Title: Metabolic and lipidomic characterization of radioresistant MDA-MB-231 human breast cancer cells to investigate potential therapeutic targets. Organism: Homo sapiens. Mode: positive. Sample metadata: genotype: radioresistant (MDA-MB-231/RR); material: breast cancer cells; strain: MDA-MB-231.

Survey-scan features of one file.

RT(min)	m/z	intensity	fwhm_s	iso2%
1.37	734.1	1.9e4	2	-
1.38	615.0	2.9e4	7	-
1.38	827.0	1.9e4	1	-
1.38	759.7	3.4e4	7	-
1.38	1014.3	3.0e4	6	-
1.38	1035.0	2.7e4	14	-
1.38	797.3	2.4e4	9	-
1.38	734.7	2.4e4	2	-
1.38	806.5	2.2e4	4	-
1.38	743.3	2.1e4	1	-
1.38	1015.0	1.9e4	1	-
1.38	639.2	2.0e4	2	-
1.38	718.4	2.5e4	10	-
1.38	575.8	2.2e4	9	-
1.38	685.1	2.0e4	2	-
1.38	591.3	2.0e4	2	-
1.38	579.7	2.0e4	1	-
1.38	799.9	3.0e4	3	-
1.38	774.5	2.6e4	6	-
1.38	614.8	2.5e4	2	-
1.38	625.5	2.4e4	5	-
1.38	617.0	2.3e4	5	-
1.38	1041.7	2.3e4	14	-
1.38	642.0	2.0e4	7	-
1.39	834.3	2.9e4	6	-
1.39	772.7	2.7e4	13	-
1.39	985.5	2.1e4	1	-
1.39	590.7	2.4e4	2	-
1.39	812.5	2.4e4	11	-
1.39	1086.4	1.9e4	1	-
1.39	817.1	3.5e4	11	-
1.39	815.0	3.2e4	8	-
1.39	784.5	2.8e4	2	-
1.39	586.2	2.6e4	6	-
1.39	835.9	2.0e4	4	-
1.39	685.5	2.0e4	3	-
1.39	825.2	2.9e4	7	-
1.39	595.9	2.2e4	5	-
1.39	812.3	2.2e4	6	-
1.39	640.9	2.1e4	15	-
1.39	721.7	2.1e4	4	-
1.39	833.6	2.0e4	1	-
1.39	684.1	2.4e4	4	-
1.39	628.2	2.3e4	3	-
1.39	896.8	2.1e4	7	-
1.39	730.8	2.0e4	1	-
1.40	833.4	3.0e4	2	-
1.40	774.5	3.0e4	6	-
1.40	1036.2	2.9e4	7	-
1.40	775.0	2.7e4	2	-
1.40	833.0	2.7e4	2	-
1.40	763.4	2.5e4	1	-
1.40	744.4	2.4e4	2	-
1.40	847.0	2.1e4	3	-
1.40	640.2	2.0e4	3	-
1.40	708.2	1.9e4	4	-
1.40	1037.5	2.2e4	4	-
1.40	703.2	2.8e4	4	-
1.40	687.7	2.6e4	3	-
1.40	1036.9	2.4e4	5	-
1.40	828.1	2.3e4	16	-
1.40	838.6	2.3e4	5	-
1.40	1020.1	2.1e4	1	-
1.40	685.9	2.0e4	6	-
1.40	1045.2	1.9e4	2	-
1.40	532.2	3.5e4	4	-
1.40	1168.3	2.3e4	9	-
1.40	622.3	2.3e4	6	-
1.40	686.8	2.2e4	9	-
1.40	1087.8	1.9e4	4	-
1.40	683.8	2.2e4	3	-
1.40	577.9	2.0e4	2	-
1.41	576.6	2.7e4	7	-
1.41	782.2	2.4e4	3	-
1.41	600.8	2.4e4	1	-
1.41	833.6	2.3e4	1	-
1.41	625.7	2.1e4	9	-
1.41	896.4	3.1e4	6	-
1.41	810.4	2.7e4	7	-
1.41	796.1	2.4e4	5	-
1.41	733.8	2.1e4	3	-
1.41	671.1	2.1e4	2	-
1.41	702.6	2.0e4	4	-
1.41	485.0	2.0e4	8	-
1.41	625.0	2.8e4	12	-
1.41	799.0	2.5e4	10	-
1.41	1070.4	2.3e4	1	-
1.41	596.8	2.0e4	6	-
1.41	613.0	3.2e4	9	-
1.41	794.5	2.8e4	8	-
1.41	720.0	2.5e4	2	-
1.41	1039.3	2.4e4	2	-
1.41	759.1	2.3e4	1	-
1.41	590.7	2.3e4	2	-
1.41	815.2	3.0e4	4	-
1.41	1008.7	2.9e4	4	-
1.41	784.1	2.3e4	3	-
1.41	522.8	2.3e4	8	-
1.41	687.3	2.0e4	5	-
1.41	616.3	2.0e4	13	-
